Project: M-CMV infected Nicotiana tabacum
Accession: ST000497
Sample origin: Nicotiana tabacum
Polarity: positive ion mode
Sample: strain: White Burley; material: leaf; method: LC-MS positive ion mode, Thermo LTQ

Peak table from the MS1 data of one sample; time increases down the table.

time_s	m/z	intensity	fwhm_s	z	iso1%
367	426.2	2.4e4	3	-	-
367	393.7	2.2e4	4	-	-
367	689.1	2.1e4	1	-	-
367	605.8	1.8e4	15	-	-
367	440.3	1.7e4	2	-	-
367	556.8	1.6e4	3	-	-
367	153.1	1.2e4	2	-	-
367	987.4	1.2e4	5	-	-
367	297.3	1.1e4	3	-	-
367	660.9	1.1e4	5	-	-
368	409.6	3.1e4	3	-	-
368	828.1	2.1e4	3	-	-
368	482.3	1.7e4	2	-	-
368	960.0	1.9e4	7	-	-
368	536.0	1.3e4	4	-	-
368	654.6	1.1e4	7	-	-
369	782.4	2.5e4	3	-	-
369	943.8	1.9e4	6	-	-
369	825.7	1.8e4	9	-	-
369	971.9	1.3e4	3	-	-
369	901.8	1.2e4	17	-	-
369	999.7	1.2e4	8	-	-
369	721.8	1.2e4	7	1	59
369	980.2	3.2e4	6	-	-
369	791.9	2.8e4	8	-	-
369	819.8	1.8e4	3	-	-
369	823.8	1.3e4	10	-	-
369	889.9	1.3e4	10	-	-
369	856.7	1.3e4	6	-	-
369	769.9	1.3e4	2	-	-
369	875.8	1.2e4	7	-	-
369	905.9	6.1e4	8	-	-
369	882.2	3.5e4	8	-	-
369	908.9	2.7e4	2	-	-
369	853.9	1.6e4	4	-	-
369	851.8	1.4e4	8	-	-
369	358.4	1.2e4	2	-	-
369	832.5	1.1e4	11	-	-
369	831.8	1.0e4	8	-	-
370	981.2	3.8e4	5	1	87
370	960.6	3.7e4	4	-	-
370	910.6	3.1e4	9	-	-
370	568.6	2.5e4	3	1	52
370	914.9	1.6e4	10	-	-
370	546.4	1.6e4	3	-	-
370	944.9	1.5e4	8	-	-
370	876.7	1.5e4	11	-	-
370	824.7	1.4e4	3	-	-
370	698.1	1.4e4	6	-	-
370	890.8	1.3e4	5	-	-
370	348.3	1.1e4	3	-	-
370	987.8	3.0e4	3	1	48
370	301.3	2.3e4	7	-	-
370	863.3	1.9e4	4	-	-
370	989.8	1.7e4	3	-	-
370	536.3	1.5e4	3	1	51
370	819.0	1.5e4	7	-	-
370	936.7	1.3e4	11	-	-
370	765.8	1.2e4	4	-	-
370	239.3	1.1e4	22	-	-
370	642.7	1.1e4	4	-	-
370	939.6	1.1e4	2	1	84
370	730.4	1.1e4	7	-	-
370	603.8	1.0e4	6	-	-
370	313.4	1.0e4	11	-	-
371	962.5	5.9e4	5	1	83
371	683.5	4.0e4	9	-	-
371	880.1	3.9e4	6	-	-
371	834.4	3.4e4	7	-	-
371	606.6	2.6e4	4	-	-
371	593.5	2.0e4	2	-	-
371	698.5	1.9e4	4	-	-
371	592.7	1.8e4	7	-	-
371	954.7	1.6e4	8	-	-
371	754.7	1.5e4	9	-	-
371	759.1	1.4e4	10	-	-
371	743.8	1.2e4	4	-	-
371	575.8	1.1e4	4	-	-
371	976.8	1.1e4	6	-	-
371	628.4	5.4e4	6	1	53
371	633.9	4.0e4	6	-	-
371	640.8	3.7e4	4	-	-
371	961.8	2.6e4	6	-	-
371	882.8	2.1e4	4	-	-
371	913.8	1.9e4	5	-	-
371	761.0	1.0e4	3	-	-
372	615.8	3.4e4	3	-	-
372	864.7	2.7e4	12	-	-
372	970.8	1.6e4	7	-	-
372	913.0	1.5e4	5	-	-
372	820.8	1.5e4	6	-	-
372	712.0	1.2e4	7	-	-
372	877.5	1.1e4	13	-	-
372	741.7	1.3e4	7	-	-
372	639.8	3.9e4	5	-	-
372	805.9	2.7e4	6	-	-
372	688.5	1.1e4	6	-	-
373	836.6	2.1e4	6	-	-
373	911.7	1.8e4	4	-	-
373	894.8	1.5e4	10	-	-
373	997.9	1.3e4	3	-	-
373	973.5	1.2e4	2	1	59
373	624.5	1.1e4	4	-	-
373	957.8	1.1e4	3	-	-
373	798.6	6.1e4	6	-	-
373	881.8	3.5e4	10	-	-
373	925.8	3.4e4	4	-	-
373	907.9	3.0e4	6	-	-
373	631.8	2.5e4	4	1	37
373	409.2	2.3e4	2	-	-
373	835.8	2.2e4	5	-	-
373	925.0	1.9e4	2	-	-
373	762.0	1.8e4	3	-	-
373	664.6	1.6e4	8	1	54
373	816.8	1.6e4	5	-	-
373	921.7	1.6e4	7	1	36
373	826.6	1.5e4	9	-	-
373	807.7	1.4e4	5	-	-
373	877.8	1.2e4	6	-	-
373	86.3	1.1e4	4	-	-
373	993.6	1.1e4	2	-	-
373	586.5	1.0e4	3	-	-
373	712.6	1.0e4	4	-	-
374	600.5	2.8e4	7	-	-
374	684.5	2.5e4	7	-	-
374	872.8	2.5e4	4	-	-
374	952.2	1.4e4	3	-	-
374	918.8	1.3e4	9	-	-
374	974.2	1.3e4	4	-	-
374	585.7	1.2e4	4	-	-
374	762.5	1.1e4	8	-	-
374	948.0	1.1e4	3	-	-
374	784.5	3.8e4	4	1	70
374	800.5	3.3e4	6	-	-
374	599.7	3.0e4	4	-	-
374	880.6	2.8e4	5	-	-
374	728.6	1.9e4	4	-	-
374	878.7	1.8e4	8	-	-
374	852.8	1.7e4	6	-	-
374	924.5	1.6e4	3	-	-
374	704.5	1.6e4	4	-	-
374	192.3	1.6e4	11	-	-
374	397.5	1.5e4	3	-	-
374	739.8	1.2e4	6	-	-
374	462.1	1.2e4	2	-	-
374	793.5	1.2e4	4	-	-
374	912.6	1.1e4	5	-	-
374	802.3	1.1e4	4	-	-
375	747.8	3.7e4	4	1	58
375	907.5	3.0e4	5	-	-
375	853.8	1.7e4	4	-	-
375	794.4	1.7e4	4	-	-
375	812.5	1.6e4	4	-	-
375	763.7	1.6e4	1	-	-
375	848.7	1.5e4	6	-	-
375	893.1	1.1e4	2	-	-
375	950.4	1.1e4	5	1	84
375	742.4	6.1e4	3	1	42
375	783.8	2.8e4	5	-	-
375	884.3	1.9e4	7	-	-
375	822.8	1.7e4	3	-	-
375	891.0	1.5e4	3	-	-
375	637.6	1.5e4	5	-	-
375	654.0	1.3e4	5	-	-
375	896.7	1.3e4	9	1	71
375	681.8	1.3e4	2	-	-
375	792.3	1.2e4	3	-	-
375	536.4	1.2e4	4	-	-
375	710.7	1.1e4	13	-	-
376	885.7	4.6e4	10	1	58
376	841.5	3.3e4	5	1	50
376	839.8	2.3e4	5	-	-
376	834.0	1.5e4	2	-	-
376	740.7	1.4e4	3	-	-
376	789.7	1.3e4	8	-	-
376	674.6	1.3e4	5	-	-
376	861.8	1.2e4	9	-	-
376	922.1	1.2e4	3	-	-
376	925.2	1.1e4	2	-	-
376	193.1	1.1e4	9	-	-
376	290.3	1.0e4	4	-	-
376	767.8	5.7e4	3	-	-
376	141.1	2.8e4	7	-	-
376	810.3	2.2e4	4	-	-
376	601.5	1.8e4	4	-	-
376	873.7	1.5e4	8	1	80
376	955.8	1.4e4	10	-	-
376	821.8	1.3e4	7	-	-
376	625.4	1.2e4	4	-	-
376	654.4	1.1e4	5	-	-
376	860.7	1.1e4	6	-	-
376	638.5	3.2e4	5	-	-
376	887.8	3.1e4	10	-	-
376	903.9	2.8e4	5	-	-
376	834.6	2.3e4	8	-	-
376	937.8	1.8e4	5	1	84
376	837.7	1.1e4	11	-	-
376	797.6	1.1e4	4	-	-
376	850.3	1.1e4	2	-	-
377	698.5	2.5e4	3	-	-
377	953.8	1.6e4	5	-	-
377	948.7	1.5e4	4	1	79
377	951.8	1.4e4	4	-	-
377	862.3	1.3e4	3	-	-
377	856.7	1.3e4	3	-	-
377	738.6	1.2e4	6	-	-
377	995.1	1.1e4	4	-	-
377	697.9	1.7e4	4	-	-
377	879.0	1.3e4	4	-	-
377	956.7	1.0e4	5	-	-
378	882.2	5.7e4	2	1	42
378	880.2	5.1e4	3	1	68
378	905.2	1.7e4	3	-	-
378	760.3	1.0e4	4	-	-
378	891.9	1.0e4	6	-	-
379	376.3	1.3e4	12	-	-
379	93.0	5.0e4	15	-	-
379	139.1	3.1e4	7	-	-
379	200.1	2.7e4	34	-	-
379	207.1	1.1e4	13	-	-
380	200.9	4.1e4	9	-	-
380	203.1	3.5e4	19	-	-
380	186.9	4.2e4	10	-	-
380	105.2	3.3e4	7	-	-
381	204.1	4.8e4	24	-	-
381	224.1	1.6e4	17	-	-
381	94.1	1.5e4	18	-	-
381	193.2	1.2e4	19	-	-
382	196.9	4.4e4	25	-	-
382	165.0	2.6e4	36	-	-
382	232.1	1.1e4	17	-	-
383	305.1	2.0e4	41	-	-
383	295.9	1.3e4	19	-	-
383	82.9	1.3e4	19	-	-
384	295.1	2.9e4	7	-	-
384	80.2	1.2e4	4	-	-
384	298.0	1.1e4	6	-	-
385	194.0	2.0e4	28	-	-
385	105.9	5.6e4	18	-	-
385	324.2	1.1e4	21	-	-
385	179.3	2.4e4	11	-	-
385	189.1	1.2e4	25	-	-
386	233.2	1.1e4	20	-	-
386	286.4	1.4e4	8	-	-
387	206.1	1.4e4	38	-	-
387	195.1	4.6e4	11	-	-
388	186.1	4.6e4	28	-	-
388	202.1	2.6e4	32	-	-
388	188.1	2.0e4	22	-	-
388	218.1	1.1e4	23	-	-
388	115.2	4.9e4	11	-	-
389	213.0	1.9e4	17	-	-
389	310.0	1.2e4	17	-	-
389	211.1	1.0e4	43	-	-
393	95.7	4.8e4	3	-	-
393	195.1	3.7e4	3	-	-
395	303.4	1.2e4	7	-	-
398	195.2	5.7e4	7	-	-
398	266.1	1.2e4	8	-	-
410	209.9	2.8e4	30	-	-
